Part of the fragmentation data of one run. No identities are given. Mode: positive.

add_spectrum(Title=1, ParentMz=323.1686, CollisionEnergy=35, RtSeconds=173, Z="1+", peakList={70.0648: 6, 98.0598: 4, 103.9597: 4, 241.1269: 5, 323.1679: 100})

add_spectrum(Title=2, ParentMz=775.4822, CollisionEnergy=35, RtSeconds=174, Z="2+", peakList={133.0853: 100, 150.8346: 15, 157.8438: 15, 173.4550: 33, 173.4636: 34, 177.1115: 23, 182.0971: 16, 283.9317: 16, 372.3167: 18, 498.4286: 19, 547.5148: 21, 911.7103: 19, 1515.7892: 25})

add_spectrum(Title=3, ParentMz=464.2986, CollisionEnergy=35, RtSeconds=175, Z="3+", peakList={133.0853: 100, 171.8841: 27, 173.4566: 49, 173.4635: 34, 177.1115: 77, 208.6355: 31, 225.3067: 28, 261.2029: 27, 331.2294: 30, 335.1703: 44, 447.4042: 100, 478.1383: 32, 899.1163: 37, 1305.8031: 32})

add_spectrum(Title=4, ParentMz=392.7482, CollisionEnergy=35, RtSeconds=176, peakList={164.1954: 88, 193.0363: 89, 196.9133: 100})

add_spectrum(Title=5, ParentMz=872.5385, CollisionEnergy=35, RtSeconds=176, peakList={104.0033: 62, 127.0444: 75, 160.2074: 86, 174.8678: 81, 275.1101: 100})

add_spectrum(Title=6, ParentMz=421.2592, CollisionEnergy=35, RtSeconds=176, peakList={89.0592: 97, 145.8835: 85, 184.9429: 100, 210.1655: 81, 398.3466: 69, 401.1859: 79})

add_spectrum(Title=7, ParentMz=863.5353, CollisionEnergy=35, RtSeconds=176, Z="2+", peakList={147.3491: 28, 147.3579: 30, 147.3678: 24, 147.3758: 20, 173.4610: 32, 175.0958: 27, 177.1113: 100, 199.1249: 23, 221.1376: 62, 229.6510: 20, 243.1510: 18, 265.1636: 20, 855.5185: 25, 863.5281: 25})

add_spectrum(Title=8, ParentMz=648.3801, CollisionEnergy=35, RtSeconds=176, peakList={118.0873: 79, 199.8835: 84, 277.2013: 86, 581.4266: 100, 621.1121: 82})

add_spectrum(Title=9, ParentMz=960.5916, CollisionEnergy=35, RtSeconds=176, peakList={113.0950: 45, 117.0241: 51, 138.1140: 57, 157.8862: 65, 175.2147: 69, 240.2259: 68, 247.2144: 66, 337.2731: 89, 339.2879: 100, 522.6007: 82, 627.6185: 83, 642.3756: 81})

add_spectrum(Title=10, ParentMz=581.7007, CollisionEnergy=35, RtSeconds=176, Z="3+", peakList={173.4577: 100, 177.1113: 64, 199.1241: 26, 221.1375: 55, 229.6510: 12, 243.1511: 25, 257.2288: 11, 265.1635: 18, 309.1901: 15, 339.9056: 10, 353.2173: 13, 408.9323: 10, 679.4103: 14, 710.1393: 10})

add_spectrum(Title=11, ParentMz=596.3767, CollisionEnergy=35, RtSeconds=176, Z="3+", peakList={147.3408: 19, 147.3493: 20, 147.3581: 35, 147.3671: 26, 147.3754: 23, 173.4564: 21, 173.4637: 19, 177.1114: 100, 199.1242: 28, 221.1377: 77, 243.1509: 28, 265.1639: 42, 579.4780: 21, 1406.8929: 19})

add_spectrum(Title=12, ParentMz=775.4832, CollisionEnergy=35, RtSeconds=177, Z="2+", peakList={133.0853: 100, 173.4555: 37, 173.4648: 26, 177.1114: 45, 199.1246: 27, 221.1376: 20, 355.0694: 13, 500.8733: 12, 767.4750: 15, 775.4841: 14, 1007.6974: 13, 1136.7052: 18, 1224.7334: 14, 1287.5911: 12})

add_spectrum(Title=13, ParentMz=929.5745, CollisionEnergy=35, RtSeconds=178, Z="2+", peakList={172.4006: 7, 173.4577: 100, 173.4686: 18, 173.4919: 6, 177.1118: 9, 191.4820: 7, 221.1376: 9, 222.9187: 7, 464.7579: 8, 940.6993: 8, 1532.9135: 10})

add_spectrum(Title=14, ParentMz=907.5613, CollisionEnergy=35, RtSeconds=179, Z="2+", peakList={154.3781: 17, 173.3923: 16, 173.4612: 100, 175.6109: 14, 177.1116: 31, 198.7866: 15, 222.8982: 14, 260.3284: 18, 280.7860: 17, 287.9251: 17, 615.9792: 20, 721.3943: 19, 739.2352: 20})

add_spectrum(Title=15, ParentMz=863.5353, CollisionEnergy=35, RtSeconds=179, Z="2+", peakList={173.4609: 100, 177.1117: 21, 195.2117: 14, 221.1376: 19, 253.1140: 15, 330.7487: 13, 353.2148: 14, 401.1569: 15, 477.1632: 13, 675.3738: 14, 855.5212: 18, 863.5402: 17, 956.0591: 17, 1233.1256: 15})

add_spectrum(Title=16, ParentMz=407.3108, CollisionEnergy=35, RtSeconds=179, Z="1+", peakList={76.0390: 29, 93.0691: 37, 118.0005: 30, 131.1463: 28, 246.9772: 30, 248.8433: 33, 251.1995: 61, 256.1033: 30, 326.2317: 100})

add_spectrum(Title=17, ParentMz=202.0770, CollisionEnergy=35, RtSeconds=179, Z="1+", peakList={69.0241: 3, 97.8734: 3, 102.0246: 3, 102.0907: 4, 131.8482: 3, 144.9997: 4, 153.8101: 3, 202.0770: 100})

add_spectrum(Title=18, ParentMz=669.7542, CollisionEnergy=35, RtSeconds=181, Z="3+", peakList={164.4467: 22, 173.4600: 100, 177.1116: 67, 199.1236: 25, 221.1370: 52, 294.9366: 23, 308.1807: 23, 347.7624: 23, 358.0360: 25, 408.6830: 23, 1464.2285: 28, 1803.0098: 28})

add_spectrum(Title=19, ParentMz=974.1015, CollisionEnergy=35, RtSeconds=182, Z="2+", peakList={163.0614: 18, 167.4635: 20, 173.4581: 100, 174.7885: 19, 174.7966: 21, 225.5099: 23, 246.6564: 21, 549.7209: 23, 805.2680: 25, 1092.7186: 24, 1266.6930: 26, 1622.5082: 26})

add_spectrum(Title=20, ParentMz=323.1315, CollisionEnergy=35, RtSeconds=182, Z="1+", peakList={64.8404: 5, 82.3493: 5, 89.2856: 5, 90.2844: 5, 94.9543: 5, 95.4338: 5, 142.8041: 6, 173.4625: 28, 317.5155: 5, 323.1318: 100})

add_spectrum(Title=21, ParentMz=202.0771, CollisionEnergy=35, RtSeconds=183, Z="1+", peakList={58.0649: 3, 102.0906: 4, 140.1276: 3, 183.9214: 3, 202.0771: 100})

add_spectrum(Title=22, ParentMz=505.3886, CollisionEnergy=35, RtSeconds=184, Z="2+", peakList={112.4338: 14, 112.6722: 14, 133.0853: 100, 172.8554: 17, 173.4629: 51, 177.1113: 43, 247.1148: 20, 264.1306: 47, 265.9177: 18, 301.8892: 22, 325.2858: 20, 362.2207: 39, 399.6478: 20, 967.0933: 20})

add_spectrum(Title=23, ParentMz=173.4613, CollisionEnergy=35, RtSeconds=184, peakList={54.0671: 82, 143.0411: 99, 147.1023: 92, 147.1090: 100})

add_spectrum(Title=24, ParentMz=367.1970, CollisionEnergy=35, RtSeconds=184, peakList={70.0649: 53, 86.0961: 83, 104.0132: 50, 106.1471: 39, 116.0702: 100, 139.1225: 55, 164.9464: 41, 167.1173: 75, 173.0907: 49, 187.7805: 52, 303.9093: 47})

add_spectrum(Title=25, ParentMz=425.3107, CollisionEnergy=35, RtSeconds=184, peakList={93.0162: 15, 97.0392: 16, 121.0691: 16, 209.1637: 19, 277.7423: 14, 283.8831: 16, 425.3119: 100})

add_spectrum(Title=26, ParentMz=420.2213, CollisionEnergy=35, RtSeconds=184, peakList={71.0850: 3, 81.0778: 2, 113.9157: 2, 149.0222: 3, 157.0054: 3, 161.9591: 3, 164.0708: 3, 165.0402: 2, 375.2004: 5, 402.2104: 6, 412.6985: 3, 420.2209: 100})

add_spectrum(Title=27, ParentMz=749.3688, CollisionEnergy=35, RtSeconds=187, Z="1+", peakList={152.0309: 3, 265.1148: 100})

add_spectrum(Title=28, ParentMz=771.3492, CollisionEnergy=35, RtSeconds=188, peakList={89.0592: 2, 269.0862: 28, 287.0967: 100, 529.2235: 12})

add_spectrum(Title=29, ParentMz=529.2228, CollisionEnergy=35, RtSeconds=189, peakList={72.9071: 3, 77.0695: 2, 89.0591: 5, 103.9987: 2, 131.9555: 3, 133.0858: 3, 269.0862: 28, 287.0967: 100, 328.3343: 3, 441.5379: 3})

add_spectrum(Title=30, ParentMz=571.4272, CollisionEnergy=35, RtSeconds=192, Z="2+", peakList={133.0853: 100, 147.3418: 26, 147.3508: 35, 147.3608: 39, 147.3698: 27, 158.6350: 22, 173.4598: 46, 177.1110: 29, 218.5058: 20, 221.1370: 25, 321.5521: 23, 337.4955: 20, 385.8860: 23, 897.9008: 27})

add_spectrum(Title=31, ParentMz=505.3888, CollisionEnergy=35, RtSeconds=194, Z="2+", peakList={133.0854: 100, 150.8500: 15, 173.4606: 47, 177.1111: 42, 199.1245: 18, 199.6775: 15, 221.1376: 45, 267.4205: 19, 294.4480: 15, 401.9129: 18, 503.3032: 27, 533.3174: 18, 621.9922: 20, 822.8550: 20})

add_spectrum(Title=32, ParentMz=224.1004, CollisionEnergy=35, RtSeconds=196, peakList={62.7686: 19, 63.0694: 18, 63.2114: 21, 72.6662: 19, 73.4874: 18, 75.5170: 19, 80.7650: 20, 99.2072: 18, 102.3252: 19, 109.6523: 19, 142.7762: 22, 173.4610: 100, 182.2155: 20, 224.0999: 37})

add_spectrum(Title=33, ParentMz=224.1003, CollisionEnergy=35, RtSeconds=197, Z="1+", peakList={55.7420: 25, 59.4984: 23, 66.5938: 28, 68.5491: 27, 71.8671: 24, 76.9306: 23, 90.9824: 25, 93.2330: 28, 109.9557: 25, 129.3722: 32, 142.3054: 31, 160.5784: 27, 160.7592: 28, 173.4565: 100})

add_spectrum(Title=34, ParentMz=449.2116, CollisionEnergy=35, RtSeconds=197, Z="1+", peakList={207.0977: 2, 236.0997: 100})

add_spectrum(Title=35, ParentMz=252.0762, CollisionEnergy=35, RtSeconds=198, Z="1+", peakList={61.9731: 27, 65.9174: 36, 92.9908: 28, 100.0751: 100})

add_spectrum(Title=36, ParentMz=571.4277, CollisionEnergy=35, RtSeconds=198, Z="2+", peakList={133.0854: 100, 134.0889: 17, 147.3475: 26, 147.3555: 36, 147.3658: 19, 147.3757: 19, 173.4609: 29, 177.1113: 21, 221.1383: 16, 563.4156: 37, 563.9164: 16, 592.5558: 16, 813.8839: 16, 1024.5852: 17})

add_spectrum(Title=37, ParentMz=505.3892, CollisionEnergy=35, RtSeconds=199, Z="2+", peakList={102.0670: 16, 133.0853: 100, 173.4608: 59, 177.1116: 55, 201.2588: 14, 221.1375: 22, 228.5871: 14, 321.4370: 15, 362.2209: 27, 496.8750: 17, 503.3015: 17, 608.3811: 18, 678.9913: 16, 875.6633: 17})

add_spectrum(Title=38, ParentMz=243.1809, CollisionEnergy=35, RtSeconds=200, peakList={57.0695: 38, 61.0412: 17, 72.0804: 25, 84.0440: 55, 86.0961: 46, 98.9990: 17, 118.0623: 19, 130.0493: 43, 140.8379: 18, 147.0755: 18, 184.1325: 42, 221.1221: 21, 243.1810: 100})

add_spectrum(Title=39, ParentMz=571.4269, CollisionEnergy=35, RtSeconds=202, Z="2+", peakList={133.0852: 100, 152.0125: 16, 173.4599: 42, 177.1115: 36, 189.4249: 19, 199.1248: 24, 221.1377: 25, 261.2476: 16, 266.9106: 18, 336.4462: 17, 372.0814: 16, 478.2287: 19, 680.4159: 18, 949.7180: 27})

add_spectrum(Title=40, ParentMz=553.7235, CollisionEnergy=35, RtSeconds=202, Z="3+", peakList={147.3357: 51, 147.3430: 46, 147.3530: 68, 147.3618: 84, 173.4609: 100, 177.1113: 52, 355.0695: 85, 368.4051: 48, 368.7046: 47, 371.0994: 68, 512.2076: 46, 707.7204: 45, 897.9177: 52, 956.7371: 55})

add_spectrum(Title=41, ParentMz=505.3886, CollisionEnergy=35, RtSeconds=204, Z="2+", peakList={133.0853: 66, 173.4593: 100, 173.4691: 21, 177.1114: 37, 192.3632: 14, 221.1371: 15, 226.2835: 14, 254.3471: 13, 619.2067: 13, 641.3373: 15, 722.1739: 13, 758.5054: 13, 760.0472: 12, 814.0092: 15})

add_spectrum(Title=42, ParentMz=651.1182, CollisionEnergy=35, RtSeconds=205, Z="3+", peakList={155.8748: 6, 155.8818: 6, 162.5598: 5, 172.9205: 6, 173.4607: 100, 206.5037: 6, 208.5965: 6, 237.8766: 6, 239.8473: 7, 428.3228: 8, 576.4739: 7, 878.7636: 7, 953.7972: 7})

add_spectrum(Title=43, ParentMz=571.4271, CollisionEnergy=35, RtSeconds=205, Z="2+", peakList={133.0853: 36, 134.0883: 9, 139.4174: 8, 143.5547: 8, 173.4526: 20, 173.4615: 100, 177.1109: 11, 212.5241: 9, 351.8388: 13, 401.6111: 10, 443.9628: 10, 837.0716: 13, 936.0345: 14, 1052.4518: 12})

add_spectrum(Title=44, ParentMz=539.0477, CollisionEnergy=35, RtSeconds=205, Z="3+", peakList={150.1197: 11, 173.4545: 62, 173.4640: 100, 181.5540: 12, 226.0111: 12, 229.6117: 13, 465.7387: 12, 488.3687: 13, 553.6946: 13, 645.5630: 12, 705.1377: 12, 800.0508: 13, 818.5940: 12, 1467.2737: 14})

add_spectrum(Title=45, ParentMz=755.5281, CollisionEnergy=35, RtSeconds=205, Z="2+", peakList={133.0853: 100, 147.3403: 51, 147.3486: 46, 147.3577: 89, 147.3660: 54, 147.3745: 39, 147.3839: 39, 173.4563: 39, 173.4637: 86, 177.1115: 54, 197.9610: 51, 221.1366: 46, 448.2986: 40, 1282.2748: 48})

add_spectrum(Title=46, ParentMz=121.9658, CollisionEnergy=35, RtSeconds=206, peakList={80.0492: 100, 92.9917: 71, 93.0572: 73, 94.0647: 91, 103.0272: 75, 107.9854: 73})

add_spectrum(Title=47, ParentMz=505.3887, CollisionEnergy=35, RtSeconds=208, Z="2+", peakList={133.0856: 100, 147.3474: 21, 147.3564: 36, 147.3652: 33, 173.4560: 22, 173.4629: 34, 177.1118: 45, 221.1376: 20, 267.4680: 22, 362.2230: 26, 362.7236: 22, 530.3996: 19, 923.5089: 21, 939.5973: 21})

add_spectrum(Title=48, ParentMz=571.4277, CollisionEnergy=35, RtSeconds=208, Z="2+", peakList={133.0853: 91, 173.4417: 16, 173.4508: 26, 173.4611: 100, 177.1116: 28, 199.1248: 14, 211.2647: 12, 221.1378: 19, 222.9871: 15, 263.0911: 13, 286.4762: 13, 410.6863: 13, 630.1808: 13, 1045.1381: 13})

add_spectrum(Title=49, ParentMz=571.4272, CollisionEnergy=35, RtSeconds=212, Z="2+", peakList={133.0853: 100, 134.0885: 17, 173.4576: 24, 173.4643: 20, 177.1115: 52, 221.1373: 25, 231.1461: 17, 239.2052: 19, 283.1731: 17, 375.5778: 19, 563.4136: 20, 697.4434: 19, 782.1763: 21, 873.5201: 20})

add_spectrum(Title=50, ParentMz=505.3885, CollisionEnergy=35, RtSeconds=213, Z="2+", peakList={133.0856: 100, 166.3186: 16, 173.4547: 69, 173.4651: 70, 177.1116: 64, 199.1252: 22, 221.1376: 54, 260.8834: 18, 277.3232: 18, 362.2217: 30, 362.7253: 36, 573.3143: 16, 608.3773: 19, 743.0801: 18})

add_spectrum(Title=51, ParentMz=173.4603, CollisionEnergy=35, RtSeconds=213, peakList={52.4222: 42, 59.0238: 47, 69.0789: 51, 81.6705: 48, 101.9162: 49, 104.2078: 43, 117.5289: 46, 147.3360: 63, 147.3465: 56, 147.3555: 99, 147.3652: 71, 147.3759: 74, 147.3845: 50, 173.4596: 100})

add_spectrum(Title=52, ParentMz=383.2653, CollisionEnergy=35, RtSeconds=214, peakList={62.0774: 10, 97.0394: 21, 167.1173: 26, 181.1330: 18, 323.2299: 16, 383.2651: 100})

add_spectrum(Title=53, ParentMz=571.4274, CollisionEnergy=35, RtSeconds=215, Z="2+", peakList={133.0853: 35, 151.4626: 9, 152.7682: 9, 171.9412: 11, 173.4601: 100, 177.1116: 30, 178.1148: 9, 198.2567: 9, 221.1372: 13, 322.7675: 14, 360.5322: 10, 468.0121: 11, 819.6492: 10, 1107.4742: 11})

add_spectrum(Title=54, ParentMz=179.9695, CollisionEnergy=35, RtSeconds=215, peakList={54.4771: 43, 56.5205: 47, 62.5508: 42, 70.4477: 47, 72.1347: 47, 147.3444: 67, 147.3538: 100, 147.3630: 95, 147.3719: 87, 147.3812: 63, 173.4545: 88, 173.4626: 95})

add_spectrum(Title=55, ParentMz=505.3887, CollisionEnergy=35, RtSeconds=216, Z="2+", peakList={133.0853: 63, 173.4562: 100, 173.4660: 44, 185.4228: 14, 190.1311: 12, 201.0412: 13, 218.2307: 13, 320.5846: 13, 345.4031: 15, 350.3463: 13, 376.0394: 15, 497.3777: 15, 503.3047: 18, 720.3060: 14})

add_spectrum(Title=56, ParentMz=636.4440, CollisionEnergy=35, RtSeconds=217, peakList={87.0436: 39, 89.0593: 100, 133.0853: 73, 177.1109: 31, 228.8532: 29})

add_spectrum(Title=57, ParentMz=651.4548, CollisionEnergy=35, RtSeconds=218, peakList={89.0593: 100, 157.9728: 37, 177.1120: 57, 302.1863: 39, 337.3314: 40, 354.8635: 34, 403.4351: 34, 403.8747: 35, 425.1558: 39})

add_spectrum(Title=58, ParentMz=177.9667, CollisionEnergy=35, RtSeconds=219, peakList={57.9132: 34, 88.0211: 96, 91.0538: 100, 121.1384: 39, 141.1129: 35, 148.0940: 35})

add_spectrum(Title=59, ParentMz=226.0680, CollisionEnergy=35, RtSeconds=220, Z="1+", peakList={59.3658: 12, 60.3498: 11, 66.8688: 11, 67.1907: 11, 67.5839: 12, 102.7220: 11, 110.8003: 12, 114.7153: 11, 140.0625: 10, 173.4575: 41, 226.0678: 100})

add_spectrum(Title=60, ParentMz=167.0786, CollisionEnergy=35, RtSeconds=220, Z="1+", peakList={74.0715: 47, 84.0387: 45, 88.8928: 52, 100.8962: 45, 111.0480: 51, 114.0077: 54, 142.9153: 52, 167.0782: 100})

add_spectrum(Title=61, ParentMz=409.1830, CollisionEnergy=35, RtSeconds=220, peakList={81.5877: 12, 91.4202: 15, 109.8389: 14, 147.3426: 18, 147.3526: 26, 147.3611: 19, 147.3713: 24, 147.3807: 20, 173.4593: 29, 363.7218: 14, 409.1815: 100})

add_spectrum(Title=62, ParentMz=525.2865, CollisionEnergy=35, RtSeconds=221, peakList={86.0958: 3, 165.9725: 3, 184.0726: 20, 185.0764: 6, 203.1653: 3, 265.7830: 3, 484.2026: 4, 503.9054: 3, 525.2867: 100})

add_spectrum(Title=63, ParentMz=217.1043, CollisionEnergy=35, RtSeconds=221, peakList={54.0806: 8, 55.0539: 15, 61.0394: 11, 85.0392: 12, 121.0969: 9, 151.0880: 8, 151.9414: 8, 155.0696: 11, 156.1377: 23, 165.9109: 9, 217.1040: 100})

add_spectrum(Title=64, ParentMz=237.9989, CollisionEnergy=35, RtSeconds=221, peakList={95.8758: 98, 106.0243: 94, 109.0068: 94, 131.9610: 100})

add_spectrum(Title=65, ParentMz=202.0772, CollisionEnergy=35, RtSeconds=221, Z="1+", peakList={82.1042: 4, 98.0766: 4, 127.1130: 4, 132.9688: 6, 202.0770: 100})

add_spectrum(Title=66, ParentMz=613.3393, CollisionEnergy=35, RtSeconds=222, peakList={76.9954: 4, 81.9888: 4, 86.0959: 4, 88.9708: 4, 186.8129: 4, 274.2653: 4, 295.6945: 5, 297.2219: 4, 305.0242: 4, 305.7501: 4, 484.4727: 5, 588.7085: 4, 613.3382: 100})

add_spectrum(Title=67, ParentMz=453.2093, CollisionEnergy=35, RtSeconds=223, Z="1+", peakList={86.8883: 10, 93.0420: 9, 195.0909: 12, 360.8304: 10, 435.3330: 24, 453.2087: 100})

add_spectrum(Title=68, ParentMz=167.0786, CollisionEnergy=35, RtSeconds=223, peakList={53.0766: 33, 58.9886: 32, 65.9409: 30, 68.0492: 100, 97.1185: 31, 100.0271: 32, 111.0912: 56, 134.8462: 27, 139.0854: 29, 140.9537: 30, 167.0786: 62})

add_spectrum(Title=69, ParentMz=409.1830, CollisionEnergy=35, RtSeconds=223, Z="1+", peakList={65.9835: 12, 75.0492: 15, 122.0789: 12, 226.8119: 12, 276.2939: 12, 303.3703: 13, 320.7843: 11, 362.3285: 12, 363.0627: 11, 383.3141: 11, 409.1820: 100})

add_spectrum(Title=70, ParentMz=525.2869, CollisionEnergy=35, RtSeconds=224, peakList={89.0593: 7, 105.9061: 5, 174.2178: 5, 184.0724: 15, 236.7789: 6, 286.7891: 5, 480.7022: 6, 525.2864: 100})

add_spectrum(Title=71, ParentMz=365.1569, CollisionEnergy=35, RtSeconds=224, peakList={91.8844: 36, 102.0193: 39, 119.9152: 38, 165.9798: 31, 206.0438: 39, 251.0948: 34, 313.1268: 41, 324.3034: 36, 365.1570: 100})

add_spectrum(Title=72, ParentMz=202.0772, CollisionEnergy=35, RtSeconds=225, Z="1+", peakList={70.8802: 3, 97.1088: 3, 147.9924: 3, 202.0770: 100})

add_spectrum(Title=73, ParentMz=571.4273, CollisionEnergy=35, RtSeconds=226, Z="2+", peakList={133.0852: 59, 173.4619: 100, 177.1113: 34, 214.5965: 10, 221.1368: 20, 223.7053: 10, 237.8918: 10, 352.5993: 12, 354.4731: 11, 369.3334: 11, 383.0302: 14, 483.8263: 13, 861.6658: 17, 877.3867: 15})

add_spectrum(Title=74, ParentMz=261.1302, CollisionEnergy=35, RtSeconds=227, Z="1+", peakList={59.3723: 34, 63.2359: 29, 76.6241: 28, 84.5297: 30, 110.2968: 29, 123.6119: 27, 128.6675: 27, 171.8052: 29, 173.4612: 63, 185.6287: 30, 195.5660: 29, 220.9635: 28, 223.4394: 29, 261.1299: 100})

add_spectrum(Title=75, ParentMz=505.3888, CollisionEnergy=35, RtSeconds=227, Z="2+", peakList={133.0853: 64, 173.4581: 100, 177.1109: 30, 199.1247: 12, 236.7440: 12, 253.9890: 12, 283.1736: 15, 284.1501: 12, 362.2217: 19, 362.7251: 16, 465.5838: 12, 591.3568: 17, 794.4200: 14, 927.5180: 12})

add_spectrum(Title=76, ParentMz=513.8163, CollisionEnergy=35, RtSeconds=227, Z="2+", peakList={133.0851: 23, 173.4597: 100, 177.1114: 17, 336.8013: 33, 341.3041: 62, 342.3063: 15, 381.7992: 32, 421.8057: 22, 434.6978: 12, 439.8159: 17, 457.8260: 12, 485.8216: 34, 489.8059: 20, 581.0049: 11})

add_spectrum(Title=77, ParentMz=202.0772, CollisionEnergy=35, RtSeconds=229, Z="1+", peakList={56.0111: 3, 58.9868: 3, 97.9416: 3, 102.0907: 3, 202.0769: 100})

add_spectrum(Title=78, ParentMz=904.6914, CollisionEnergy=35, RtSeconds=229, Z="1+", peakList={102.0862: 43, 105.8470: 45, 108.0466: 47, 133.0851: 100, 145.9017: 51, 195.8293: 67, 272.2222: 67, 342.0563: 88, 344.2685: 68, 361.3638: 69, 361.8631: 62, 376.4298: 65, 560.2343: 69, 888.6712: 85})

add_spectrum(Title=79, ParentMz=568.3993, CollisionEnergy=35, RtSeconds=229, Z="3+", peakList={147.3388: 41, 147.3484: 45, 147.3575: 86, 147.3656: 71, 147.3742: 44, 173.4618: 74, 177.1110: 63, 299.1196: 43, 310.1386: 83, 423.2242: 42, 535.3677: 38, 551.4493: 100, 571.5164: 40, 1320.3618: 38})

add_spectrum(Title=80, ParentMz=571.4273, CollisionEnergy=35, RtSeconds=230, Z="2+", peakList={133.0854: 78, 134.0885: 13, 173.4599: 100, 177.1113: 25, 197.4332: 10, 221.1371: 10, 243.1502: 17, 406.1763: 10, 440.5019: 11, 563.4136: 12, 586.8955: 11, 785.4918: 11, 980.2590: 12, 1060.0769: 11})

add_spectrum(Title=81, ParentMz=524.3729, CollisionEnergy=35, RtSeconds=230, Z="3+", peakList={133.0853: 52, 147.3501: 30, 147.3590: 52, 147.3676: 35, 147.3768: 24, 173.4583: 39, 177.1115: 30, 184.0719: 32, 283.1723: 25, 507.4241: 100, 1039.1448: 23, 1190.6632: 24, 1434.2014: 24, 1548.5171: 24})

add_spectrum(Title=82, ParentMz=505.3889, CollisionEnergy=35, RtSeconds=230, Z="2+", peakList={133.0852: 59, 133.2947: 22, 136.0750: 50, 173.4613: 100, 177.1113: 25, 194.6220: 23, 209.0297: 22, 220.3280: 22, 221.1374: 24, 225.2167: 23, 338.9524: 22, 495.4298: 28, 572.2194: 24, 896.1577: 27})

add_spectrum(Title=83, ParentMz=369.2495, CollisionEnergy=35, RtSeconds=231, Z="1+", peakList={97.0391: 29, 167.1173: 42, 227.1381: 13, 309.2167: 30, 369.2495: 100})

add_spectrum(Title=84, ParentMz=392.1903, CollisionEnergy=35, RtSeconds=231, peakList={69.9280: 4, 79.1106: 4, 89.0594: 7, 149.0228: 4, 167.8362: 4, 195.0999: 4, 392.1903: 100})

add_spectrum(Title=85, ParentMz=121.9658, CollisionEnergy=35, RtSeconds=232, peakList={79.0455: 77, 93.0568: 80, 93.0664: 75, 94.0648: 100, 95.0485: 74})

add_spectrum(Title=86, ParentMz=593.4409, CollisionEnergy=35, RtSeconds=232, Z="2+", peakList={133.0854: 100, 163.4289: 33, 173.4621: 56, 178.9894: 32, 237.5564: 32, 309.9742: 35, 310.3765: 32, 361.4675: 32, 362.2445: 33, 365.3958: 32, 381.9811: 34, 435.9180: 34, 471.2711: 36, 1089.5502: 38})

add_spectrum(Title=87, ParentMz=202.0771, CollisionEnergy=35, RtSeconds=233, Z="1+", peakList={80.9829: 4, 89.0838: 3, 135.8237: 3, 202.0770: 100})

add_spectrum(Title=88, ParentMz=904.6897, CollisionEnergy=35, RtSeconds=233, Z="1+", peakList={97.8865: 31, 98.8633: 35, 114.1124: 42, 133.0853: 100, 141.8420: 46, 211.8843: 56, 412.0210: 62, 598.5297: 70, 602.0508: 68, 775.3029: 66})

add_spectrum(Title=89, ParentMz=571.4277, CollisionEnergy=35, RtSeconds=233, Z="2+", peakList={133.0854: 100, 173.4589: 94, 173.8121: 14, 177.1115: 35, 221.1373: 24, 221.6396: 17, 300.1091: 14, 351.4547: 14, 428.2575: 15, 428.7638: 18, 563.9193: 30, 594.0243: 17, 615.9147: 19, 1021.2340: 16})

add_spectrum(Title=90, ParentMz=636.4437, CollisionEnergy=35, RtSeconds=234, peakList={87.0435: 35, 89.0592: 100, 105.0099: 26, 133.0857: 49, 631.7184: 28})

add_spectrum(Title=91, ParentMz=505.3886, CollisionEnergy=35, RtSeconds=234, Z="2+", peakList={133.0853: 64, 136.0751: 85, 173.4590: 100, 177.1117: 28, 195.1119: 31, 199.1246: 16, 221.1367: 19, 223.1075: 25, 282.1436: 15, 362.2219: 31, 447.2216: 25, 457.2076: 27, 768.4567: 14, 997.4597: 14})

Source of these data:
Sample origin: Homo sapiens
Instrument: Obitrap ID-X Tribrid
Study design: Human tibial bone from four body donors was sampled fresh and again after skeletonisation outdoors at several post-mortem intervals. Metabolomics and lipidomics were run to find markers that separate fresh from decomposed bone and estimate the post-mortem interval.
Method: HILIC, positive ESI, metabolomics
Clinical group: deceased body donor
Material: tibial bone
Decomposition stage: Fresh
Time: 2-10 days (fresh, pre-placement)
Study: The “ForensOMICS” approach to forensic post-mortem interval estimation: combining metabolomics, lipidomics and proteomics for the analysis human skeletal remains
